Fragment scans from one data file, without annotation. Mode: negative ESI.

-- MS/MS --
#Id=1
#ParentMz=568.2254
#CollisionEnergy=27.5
#1 61.9883 100.0
#2 347.1866 2.2

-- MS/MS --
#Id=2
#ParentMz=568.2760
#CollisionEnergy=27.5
#1 61.9883 100.0
#2 306.0768 7.1
#3 143.0462 3.5
#4 128.0360 2.9
#5 272.0884 2.4

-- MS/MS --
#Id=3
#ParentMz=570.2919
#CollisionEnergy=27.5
#1 84.0092 100.0
#2 249.1864 25.8
#3 61.9883 21.3
#4 82.9542 16.6
#5 84.9513 11.1
#6 253.0922 5.4
#7 59.0137 3.7
#8 250.1888 3.5
#9 71.0139 2.6
#10 143.0469 2.4

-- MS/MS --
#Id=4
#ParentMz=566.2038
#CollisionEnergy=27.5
#1 61.9883 100.0

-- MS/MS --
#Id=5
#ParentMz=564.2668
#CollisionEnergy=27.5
#1 61.9883 100.0

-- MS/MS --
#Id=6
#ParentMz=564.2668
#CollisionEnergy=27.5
#1 61.9883 100.0

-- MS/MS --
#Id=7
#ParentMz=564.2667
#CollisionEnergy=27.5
#1 61.9883 100.0

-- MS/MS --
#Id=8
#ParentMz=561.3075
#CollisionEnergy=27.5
#1 59.0138 100.0
#2 249.1861 6.0

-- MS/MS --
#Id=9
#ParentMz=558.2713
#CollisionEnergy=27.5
#1 61.9883 100.0

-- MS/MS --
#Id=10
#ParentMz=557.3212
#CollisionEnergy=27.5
#1 61.9883 100.0

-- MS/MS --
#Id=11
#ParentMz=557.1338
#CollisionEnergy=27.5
#1 116.9287 100.0
#2 557.1330 27.5
#3 115.9209 24.9
#4 99.9259 14.9
#5 59.0138 8.8
#6 513.1432 6.6
#7 96.9601 5.9
#8 117.9289 5.4
#9 453.1222 3.4
#10 471.1322 3.3

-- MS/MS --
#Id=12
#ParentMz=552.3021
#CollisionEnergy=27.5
#1 61.9883 100.0

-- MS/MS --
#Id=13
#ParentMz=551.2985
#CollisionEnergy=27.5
#1 279.2328 100.0
#2 551.2987 75.0
#3 152.9960 56.6
#4 78.9591 42.2
#5 61.9883 29.7
#6 197.0221 15.9
#7 271.0583 11.8
#8 280.2365 11.4
#9 96.9697 5.9
#10 96.9602 2.0

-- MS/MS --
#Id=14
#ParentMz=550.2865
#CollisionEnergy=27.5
#1 61.9883 100.0

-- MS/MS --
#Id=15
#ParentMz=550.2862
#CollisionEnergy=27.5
#1 61.9883 100.0

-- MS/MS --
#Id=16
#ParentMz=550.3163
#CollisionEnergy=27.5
#1 61.9883 100.0
#2 279.2329 4.2
#3 152.9960 2.0

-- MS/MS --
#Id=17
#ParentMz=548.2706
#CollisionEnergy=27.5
#1 61.9883 100.0

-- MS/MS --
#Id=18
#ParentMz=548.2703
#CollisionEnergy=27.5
#1 61.9883 100.0

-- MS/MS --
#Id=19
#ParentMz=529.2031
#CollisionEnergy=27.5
#1 61.9883 100.0

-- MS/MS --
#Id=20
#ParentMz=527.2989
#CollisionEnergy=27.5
#1 255.2329 100.0
#2 467.3177 89.4
#3 527.2986 66.1
#4 152.9958 62.2
#5 61.9883 50.1
#6 78.9591 42.1
#7 59.0137 39.3
#8 78.0339 16.5
#9 314.7839 15.8
#10 459.2238 15.7

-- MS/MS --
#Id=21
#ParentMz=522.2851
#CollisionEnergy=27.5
#1 61.9883 100.0

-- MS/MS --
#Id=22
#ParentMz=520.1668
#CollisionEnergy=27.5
#1 61.9883 100.0

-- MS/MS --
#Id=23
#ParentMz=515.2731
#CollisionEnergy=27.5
#1 255.2328 100.0
#2 452.2783 61.3
#3 78.9590 17.0
#4 61.9883 13.0
#5 256.2365 10.2
#6 196.0381 8.9
#7 453.2811 8.5
#8 152.9958 4.8
#9 140.0117 4.0
#10 75.0087 3.1

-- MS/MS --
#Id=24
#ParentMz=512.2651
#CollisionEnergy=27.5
#1 61.9883 100.0
#2 69.9359 2.2

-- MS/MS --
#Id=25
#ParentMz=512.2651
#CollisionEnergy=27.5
#1 61.9883 100.0

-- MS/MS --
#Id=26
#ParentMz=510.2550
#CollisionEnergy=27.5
#1 61.9883 100.0
#2 280.2360 4.7
#3 255.2330 3.2
#4 282.2419 2.8
#5 281.2394 2.5

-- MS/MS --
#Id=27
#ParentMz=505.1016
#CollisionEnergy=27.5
#1 116.9287 100.0
#2 115.9209 31.6
#3 505.1004 30.9
#4 177.0195 28.2
#5 99.9259 25.9
#6 96.9602 13.7
#7 59.0138 10.8
#8 309.0435 8.5
#9 142.9444 6.0
#10 281.0481 5.9

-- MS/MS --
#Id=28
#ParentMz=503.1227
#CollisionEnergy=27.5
#1 116.9287 100.0
#2 99.9260 7.3
#3 117.0195 6.9
#4 117.9288 5.8
#5 73.0295 3.4

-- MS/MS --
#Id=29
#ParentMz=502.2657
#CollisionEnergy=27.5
#1 61.9883 100.0

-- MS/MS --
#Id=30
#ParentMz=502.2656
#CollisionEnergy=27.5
#1 61.9883 100.0

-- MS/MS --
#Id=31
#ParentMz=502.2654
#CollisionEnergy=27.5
#1 61.9883 100.0

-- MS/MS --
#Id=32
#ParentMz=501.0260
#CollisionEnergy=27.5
#1 217.0030 100.0
#2 59.0138 81.4
#3 359.0147 72.6
#4 201.0257 32.2
#5 174.9926 22.6
#6 360.0165 9.0
#7 202.0271 3.4
#8 343.0371 3.1
#9 157.0357 2.9
#10 218.0062 2.9

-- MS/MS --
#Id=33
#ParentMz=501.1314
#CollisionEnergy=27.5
#1 78.9591 100.0
#2 357.0891 51.1
#3 177.0195 46.4
#4 501.1281 36.2
#5 96.9697 27.6
#6 399.0995 6.1
#7 358.0920 4.0
#8 176.0118 3.3
#9 178.0230 2.5
#10 439.1300 2.4

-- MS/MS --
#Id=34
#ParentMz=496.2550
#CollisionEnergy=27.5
#1 61.9883 100.0
#2 245.0432 4.9
#3 152.9953 2.2

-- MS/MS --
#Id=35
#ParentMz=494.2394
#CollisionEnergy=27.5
#1 61.9883 100.0
#2 277.1230 2.0

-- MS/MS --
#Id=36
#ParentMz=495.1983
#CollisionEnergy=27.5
#1 61.9883 100.0

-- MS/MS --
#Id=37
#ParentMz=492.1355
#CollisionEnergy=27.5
#1 61.9883 100.0

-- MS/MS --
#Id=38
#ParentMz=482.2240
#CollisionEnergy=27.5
#1 61.9883 100.0

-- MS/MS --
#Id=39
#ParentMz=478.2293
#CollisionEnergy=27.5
#1 61.9883 100.0
#2 78.9591 2.8

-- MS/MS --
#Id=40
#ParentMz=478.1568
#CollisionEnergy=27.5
#1 61.9883 100.0

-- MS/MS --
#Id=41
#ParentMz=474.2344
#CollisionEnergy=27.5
#1 61.9883 100.0

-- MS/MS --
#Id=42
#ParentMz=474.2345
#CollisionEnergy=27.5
#1 61.9883 100.0
#2 78.9591 18.6
#3 277.2176 4.0
#4 171.0066 3.7
#5 152.9959 3.3

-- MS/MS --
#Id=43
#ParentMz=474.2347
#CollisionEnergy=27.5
#1 61.9883 100.0
#2 277.2172 39.9
#3 78.9591 9.6
#4 278.2209 4.0

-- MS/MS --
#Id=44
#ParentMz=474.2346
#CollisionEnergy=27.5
#1 61.9883 100.0
#2 277.2171 25.1
#3 78.9591 7.9
#4 196.0382 3.4
#5 278.2199 2.6

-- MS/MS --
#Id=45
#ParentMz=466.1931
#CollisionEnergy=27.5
#1 61.9883 100.0
#2 127.0040 5.7
#3 189.0042 5.7
#4 73.0295 3.8
#5 190.0075 2.8
#6 83.0140 2.6
#7 99.0089 2.4

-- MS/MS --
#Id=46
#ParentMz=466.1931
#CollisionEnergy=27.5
#1 61.9883 100.0
#2 127.0040 5.7
#3 189.0042 5.7
#4 73.0295 3.8
#5 190.0075 2.8
#6 83.0140 2.6
#7 99.0089 2.4

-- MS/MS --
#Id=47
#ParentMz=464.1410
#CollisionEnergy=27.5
#1 61.9883 100.0
#2 189.0042 2.9

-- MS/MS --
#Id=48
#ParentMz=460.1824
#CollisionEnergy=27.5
#1 61.9883 100.0

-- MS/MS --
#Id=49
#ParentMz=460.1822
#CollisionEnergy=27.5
#1 61.9883 100.0

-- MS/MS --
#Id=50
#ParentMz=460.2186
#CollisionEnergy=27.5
#1 61.9883 100.0

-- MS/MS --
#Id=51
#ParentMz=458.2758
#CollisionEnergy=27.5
#1 61.9883 100.0
#2 59.0137 2.3

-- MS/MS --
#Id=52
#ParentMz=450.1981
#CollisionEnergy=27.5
#1 61.9883 100.0
#2 152.9961 8.0
#3 78.9591 5.6
#4 59.0137 2.1

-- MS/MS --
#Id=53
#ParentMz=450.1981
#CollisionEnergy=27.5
#1 61.9883 100.0

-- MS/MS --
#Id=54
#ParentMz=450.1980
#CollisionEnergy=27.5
#1 61.9883 100.0

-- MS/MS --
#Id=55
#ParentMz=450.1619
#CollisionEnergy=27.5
#1 61.9883 100.0
#2 387.1660 12.9
#3 59.0138 8.4
#4 225.1133 8.2
#5 96.9602 5.1
#6 181.1236 3.7
#7 364.0789 3.7

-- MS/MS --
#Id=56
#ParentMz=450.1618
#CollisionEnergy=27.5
#1 61.9883 100.0
#2 59.0138 5.3

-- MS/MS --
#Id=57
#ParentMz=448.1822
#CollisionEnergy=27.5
#1 61.9883 100.0

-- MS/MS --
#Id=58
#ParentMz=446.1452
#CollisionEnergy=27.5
#1 61.9883 100.0
#2 59.0137 3.6

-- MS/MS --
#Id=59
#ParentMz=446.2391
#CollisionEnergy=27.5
#1 61.9883 100.0
#2 278.2206 68.7
#3 59.0138 36.3
#4 277.2170 19.7
#5 339.2544 17.4
#6 446.2400 11.9
#7 78.9591 10.1
#8 297.2426 7.7
#9 110.9852 5.3
#10 71.0611 4.7

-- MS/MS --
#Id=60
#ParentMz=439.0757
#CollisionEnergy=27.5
#1 96.9697 100.0
#2 96.9603 97.8
#3 78.9591 44.8

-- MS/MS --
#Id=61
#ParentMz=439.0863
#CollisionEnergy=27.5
#1 96.9697 100.0
#2 96.9603 81.8
#3 78.9591 39.8
#4 439.0869 2.9

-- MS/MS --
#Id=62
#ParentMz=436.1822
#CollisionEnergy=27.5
#1 61.9883 100.0
#2 59.0138 3.5

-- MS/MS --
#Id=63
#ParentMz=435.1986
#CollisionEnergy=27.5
#1 61.9883 100.0

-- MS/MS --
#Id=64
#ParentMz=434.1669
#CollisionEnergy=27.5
#1 61.9883 100.0
#2 59.0138 41.3
#3 301.0318 14.5
#4 302.0385 11.6
#5 272.0279 6.4
#6 96.9602 4.7
#7 349.0597 4.4
#8 60.0171 3.6
#9 300.0273 3.6
#10 256.0330 3.4

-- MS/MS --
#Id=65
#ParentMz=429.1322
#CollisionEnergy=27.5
#1 203.0715 100.0
#2 174.0323 12.3
#3 160.0168 8.1
#4 204.0747 6.7
#5 59.0137 5.4
#6 61.9882 3.7

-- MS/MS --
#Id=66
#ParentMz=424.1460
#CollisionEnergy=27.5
#1 61.9883 100.0
#2 361.1503 11.9
#3 155.1080 8.3
#4 177.0193 7.0
#5 199.0978 6.8
#6 178.0228 4.4
#7 59.0138 2.9
#8 364.0754 2.3

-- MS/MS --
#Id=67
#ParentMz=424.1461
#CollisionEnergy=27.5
#1 61.9883 100.0
#2 199.0976 13.8
#3 155.1079 7.7

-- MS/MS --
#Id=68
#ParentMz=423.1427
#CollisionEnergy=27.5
#1 177.0195 100.0
#2 363.0721 27.8
#3 176.0117 25.0
#4 59.0138 22.2
#5 178.0229 4.8
#6 364.0758 3.2
#7 108.0220 3.1
#8 61.9883 3.0
#9 133.0300 2.8
#10 118.9811 2.5

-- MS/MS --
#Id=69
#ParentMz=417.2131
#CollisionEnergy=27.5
#1 59.0138 100.0
#2 61.9883 2.4

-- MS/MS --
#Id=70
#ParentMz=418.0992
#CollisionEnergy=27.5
#1 61.9883 100.0

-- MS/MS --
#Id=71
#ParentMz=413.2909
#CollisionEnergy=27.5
#1 59.0138 100.0

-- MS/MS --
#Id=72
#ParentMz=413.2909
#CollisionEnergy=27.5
#1 59.0138 100.0

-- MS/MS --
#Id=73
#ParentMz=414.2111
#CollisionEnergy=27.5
#1 61.9883 100.0
#2 414.2109 12.5
#3 329.2335 4.7

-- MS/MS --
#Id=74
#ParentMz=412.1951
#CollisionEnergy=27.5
#1 61.9883 100.0
#2 412.1953 11.4
#3 327.2177 5.1

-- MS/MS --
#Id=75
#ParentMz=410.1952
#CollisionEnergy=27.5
#1 61.9883 100.0

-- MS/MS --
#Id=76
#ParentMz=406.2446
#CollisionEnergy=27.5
#1 61.9883 100.0
#2 59.0138 2.0

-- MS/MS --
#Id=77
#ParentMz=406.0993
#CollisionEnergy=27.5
#1 61.9883 100.0

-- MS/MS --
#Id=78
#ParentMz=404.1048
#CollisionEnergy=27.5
#1 61.9883 100.0

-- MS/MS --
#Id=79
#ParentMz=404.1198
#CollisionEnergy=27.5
#1 61.9883 100.0

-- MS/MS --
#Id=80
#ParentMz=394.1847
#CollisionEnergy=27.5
#1 61.9883 100.0
#2 394.1838 7.0

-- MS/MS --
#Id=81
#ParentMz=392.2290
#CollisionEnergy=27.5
#1 61.9883 100.0

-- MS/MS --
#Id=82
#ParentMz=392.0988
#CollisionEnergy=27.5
#1 61.9883 100.0
#2 59.0138 9.0
#3 154.0626 4.1

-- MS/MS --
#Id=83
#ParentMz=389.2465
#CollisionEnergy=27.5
#1 59.0137 100.0
#2 61.9882 59.6
#3 80.9651 28.8
#4 197.1171 19.7
#5 139.9771 14.7
#6 81.9283 14.5
#7 67.0750 14.2

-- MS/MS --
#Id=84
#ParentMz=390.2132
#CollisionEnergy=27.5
#1 61.9883 100.0

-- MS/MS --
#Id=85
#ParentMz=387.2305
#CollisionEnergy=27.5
#1 69.7228 100.0
#2 61.9882 62.0
#3 59.0136 36.2
#4 69.7188 23.9
#5 111.0088 20.4
#6 65.2178 15.5
#7 71.7321 14.0

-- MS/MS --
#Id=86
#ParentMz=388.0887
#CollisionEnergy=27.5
#1 61.9883 100.0

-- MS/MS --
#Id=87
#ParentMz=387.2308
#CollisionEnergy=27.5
#1 61.9883 100.0
#2 59.0137 75.4
#3 70.9427 27.3
#4 68.9016 26.2

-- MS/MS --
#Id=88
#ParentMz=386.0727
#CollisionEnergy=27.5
#1 61.9883 100.0
#2 224.0647 3.6
#3 223.0610 2.5
#4 323.1353 2.3
#5 59.0138 2.2

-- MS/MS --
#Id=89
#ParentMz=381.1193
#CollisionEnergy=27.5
#1 218.0584 100.0
#2 189.0194 74.9
#3 381.1196 41.1
#4 219.0622 8.1
#5 161.0245 5.6
#6 190.0230 4.1
#7 59.0138 2.7
#8 61.9884 2.7
#9 175.0765 2.1

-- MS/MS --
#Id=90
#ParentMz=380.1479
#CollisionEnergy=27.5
#1 61.9883 100.0
#2 59.0138 3.1

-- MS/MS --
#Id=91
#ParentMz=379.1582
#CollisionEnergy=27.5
#1 116.9287 100.0
#2 99.9259 78.5
#3 379.1581 74.3
#4 115.9209 36.5
#5 117.9290 5.0
#6 100.9261 3.9
#7 61.9884 2.7
#8 375.1279 2.7
#9 279.2335 2.0

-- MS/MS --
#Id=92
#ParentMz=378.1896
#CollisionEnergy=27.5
#1 61.9883 100.0
#2 378.1896 7.1
#3 59.0138 2.3

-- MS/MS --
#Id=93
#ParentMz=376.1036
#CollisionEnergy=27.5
#1 61.9883 100.0
#2 79.9575 2.7
#3 59.0137 2.4

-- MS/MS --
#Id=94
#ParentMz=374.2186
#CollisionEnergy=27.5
#1 61.9883 100.0
#2 59.0138 4.5

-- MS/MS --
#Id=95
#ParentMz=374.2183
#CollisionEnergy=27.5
#1 61.9883 100.0
#2 59.0138 2.2

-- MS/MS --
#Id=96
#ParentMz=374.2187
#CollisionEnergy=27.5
#1 61.9883 100.0
#2 59.0137 2.5

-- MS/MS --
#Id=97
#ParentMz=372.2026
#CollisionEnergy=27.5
#1 61.9883 100.0

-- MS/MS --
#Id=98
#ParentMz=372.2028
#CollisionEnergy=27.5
#1 61.9883 100.0

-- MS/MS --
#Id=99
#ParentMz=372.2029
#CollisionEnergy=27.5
#1 61.9883 100.0

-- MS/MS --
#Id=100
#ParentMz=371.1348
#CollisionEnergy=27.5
#1 59.0138 100.0

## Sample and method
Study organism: Coriandrum sativum
Instrument: Q Exactive
Title: Reference metabolome of Coriandrum sativum, several tissues, redundant spectra removed
